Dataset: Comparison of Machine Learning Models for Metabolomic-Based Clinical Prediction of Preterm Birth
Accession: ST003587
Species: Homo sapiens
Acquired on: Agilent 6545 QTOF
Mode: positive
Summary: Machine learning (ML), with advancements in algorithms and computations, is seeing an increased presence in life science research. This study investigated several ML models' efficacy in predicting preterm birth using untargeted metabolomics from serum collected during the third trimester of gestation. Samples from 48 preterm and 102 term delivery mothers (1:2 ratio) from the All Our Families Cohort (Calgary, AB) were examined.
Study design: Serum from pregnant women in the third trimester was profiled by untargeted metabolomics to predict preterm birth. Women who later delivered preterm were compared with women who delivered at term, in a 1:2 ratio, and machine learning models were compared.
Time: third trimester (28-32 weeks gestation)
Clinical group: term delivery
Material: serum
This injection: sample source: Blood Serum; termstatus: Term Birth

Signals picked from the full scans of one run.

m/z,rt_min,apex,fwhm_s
247.048,1.57,8.2e2,5
275.046,1.57,6.0e2,6
298.175,1.57,5.1e2,5
320.100,1.58,7.3e2,5
155.081,1.58,3.0e3,5
128.070,1.58,1.4e3,7
217.154,1.58,1.2e3,4
86.060,1.60,2.5e3,6
150.021,1.60,6.0e2,8
262.059,1.60,5.3e2,8
163.047,1.60,1.9e3,6
242.099,1.60,7.5e2,12
109.076,1.61,6.6e2,5
108.530,1.61,5.8e2,6
87.063,1.61,7.5e2,5
170.012,1.61,5.3e2,6
190.107,1.62,8.6e2,6
258.094,1.62,5.4e2,5
232.128,1.62,9.1e2,6
98.059,1.63,1.2e3,6
138.053,1.63,2.7e3,6
136.040,1.63,5.1e2,5
182.080,1.64,1.2e3,8
260.111,1.64,5.1e2,5
171.072,1.65,5.4e2,3
289.149,1.65,1.5e3,7
199.057,1.66,2.2e3,8
189.073,1.66,1.5e3,13
251.136,1.67,1.1e3,7
234.133,1.67,6.1e2,9
137.019,1.68,8.3e2,55
238.013,1.68,5.4e2,11
241.067,1.69,9.4e2,10
185.041,1.69,5.3e2,10
269.053,1.70,1.6e3,33
245.099,1.71,2.2e3,11
203.088,1.71,1.4e3,7
86.517,1.71,2.3e3,56
191.971,1.71,4.9e2,12
66.004,1.72,2.1e3,41
204.123,1.72,1.2e3,7
240.083,1.72,7.4e2,14
244.080,1.72,5.2e2,8
222.110,1.72,5.1e2,6
146.117,1.73,1.5e3,5
150.052,1.73,2.2e3,10
171.062,1.74,2.6e3,6
200.127,1.74,1.8e3,6
88.076,1.74,1.2e3,5
152.069,1.75,1.6e3,21
185.078,1.76,2.2e3,5
165.063,1.76,1.1e3,6
323.064,1.76,6.9e2,6
175.059,1.76,2.6e3,4
193.997,1.76,2.0e3,56
162.036,1.76,1.6e3,7
184.058,1.76,1.2e3,8
166.047,1.77,6.8e2,7
197.078,1.77,6.0e2,6
107.541,1.77,7.4e2,5
116.012,1.77,6.2e2,6
237.034,1.78,1.5e3,6
253.067,1.78,1.0e3,6
170.079,1.79,5.0e2,16
303.035,1.79,6.1e2,12
217.038,1.79,6.1e2,5
56.964,1.79,5.3e2,9
135.101,1.79,5.2e2,5
87.028,1.79,4.8e2,6
133.051,1.80,2.9e3,6
361.077,1.80,1.6e3,5
327.095,1.80,1.2e3,6
277.094,1.80,4.8e2,3
113.963,1.81,3.2e3,75
247.048,1.81,1.1e3,4
269.030,1.81,1.1e3,4
219.053,1.81,1.0e3,5
395.058,1.81,9.8e2,3
97.991,1.81,9.2e2,6
293.053,1.81,9.1e2,3
184.028,1.81,9.0e2,5
181.989,1.81,5.8e2,7
339.095,1.81,4.9e2,5
275.047,1.81,1.1e3,4
109.023,1.81,1.1e3,5
166.017,1.81,9.9e2,5
69.033,1.81,8.4e2,6
314.119,1.81,7.7e2,12
225.121,1.81,5.6e2,13
131.001,1.82,3.4e3,8
169.057,1.82,9.7e2,6
118.028,1.82,6.3e2,5
320.024,1.82,6.0e2,6
281.053,1.82,5.9e2,6
155.068,1.82,1.9e3,6
190.045,1.82,9.9e2,7
190.107,1.82,8.7e2,7
179.079,1.82,8.4e2,9
69.515,1.82,5.0e2,5
95.025,1.84,2.2e3,7
293.089,1.84,9.0e2,6
189.051,1.84,5.9e2,7
141.049,1.85,7.8e2,5
151.096,1.86,1.8e3,6
252.038,1.86,6.2e2,5
227.052,1.89,5.0e2,14
217.097,1.89,9.3e2,10
201.030,1.89,5.5e2,6
255.083,1.90,3.1e3,7
284.110,1.90,9.0e2,16
143.067,1.91,3.3e3,5
182.985,1.91,9.3e2,88
113.030,1.91,5.2e2,23
275.109,1.92,2.7e3,10
116.016,1.92,2.2e3,6
124.544,1.92,5.7e2,9
220.058,1.93,6.2e2,5
293.146,1.93,2.9e3,6
210.073,1.93,2.5e3,6
137.998,1.93,1.0e3,5
303.104,1.93,7.4e2,10
188.061,1.93,6.4e2,5
269.185,1.93,6.1e2,8
157.046,1.94,8.1e2,6
215.139,1.94,5.8e2,7
173.017,1.94,4.8e2,8
189.123,1.94,1.6e3,6
149.037,1.94,1.2e3,6
217.154,1.95,4.9e2,11
141.071,1.95,1.5e3,10
196.094,1.95,1.2e3,7
90.091,1.97,1.3e3,12
276.131,1.97,6.2e2,7
184.094,1.98,8.7e2,12
113.523,1.98,1.1e3,6
181.058,1.98,8.1e2,8
277.059,1.98,7.4e2,7
217.038,1.99,5.1e2,7
139.033,2.00,2.3e3,7
172.133,2.00,6.8e2,6
100.075,2.00,1.1e3,11
204.123,2.01,2.5e3,6
223.082,2.01,8.0e2,6
235.136,2.02,5.2e2,16
182.078,2.03,1.6e3,6
273.093,2.03,9.4e2,15
88.076,2.04,5.6e2,8
247.071,2.04,1.4e3,6
228.573,2.04,8.3e2,7
195.063,2.04,6.0e2,7
440.173,2.04,4.9e2,7
183.063,2.05,1.2e3,7
253.117,2.05,1.9e3,5
261.059,2.05,4.8e2,7
201.073,2.06,1.3e3,10
239.077,2.07,1.3e3,7
263.109,2.07,5.2e2,10
262.127,2.08,9.6e2,10
188.128,2.08,9.4e2,8
170.154,2.08,5.9e2,8
198.989,2.08,4.9e2,37
321.141,2.10,7.6e2,12
144.047,2.11,1.1e3,5
122.096,2.13,1.1e3,11
216.048,2.15,5.3e2,5
277.081,2.16,4.8e2,8
145.035,2.17,6.1e2,41
198.073,2.18,9.5e2,8
90.008,2.18,6.2e2,51
141.958,2.18,3.4e3,101
242.100,2.18,6.0e2,9
289.124,2.19,9.0e2,18
187.093,2.19,7.2e2,9
166.047,2.20,7.6e2,13
191.078,2.20,1.9e3,8
168.063,2.20,1.2e3,7
101.059,2.21,9.6e2,6
227.052,2.21,8.0e2,8
215.052,2.22,5.1e2,9
139.036,2.23,2.2e3,7
98.518,2.23,1.0e3,7
162.091,2.23,1.0e3,8
247.048,2.24,2.3e3,6
172.074,2.24,5.4e2,8
124.028,2.25,2.7e3,7
277.065,2.25,5.6e2,5
155.001,2.25,2.4e3,7
99.044,2.25,2.4e3,6
299.046,2.25,5.8e2,4
124.075,2.25,5.3e2,8
240.083,2.26,1.2e3,8
267.133,2.26,7.3e2,6
162.022,2.26,6.0e2,5
171.062,2.27,2.5e3,11
158.117,2.27,4.9e2,7
98.059,2.29,5.2e2,5
204.123,2.30,2.1e3,6
247.128,2.32,7.4e2,6
143.067,2.33,2.8e3,6
104.008,2.34,6.6e2,43
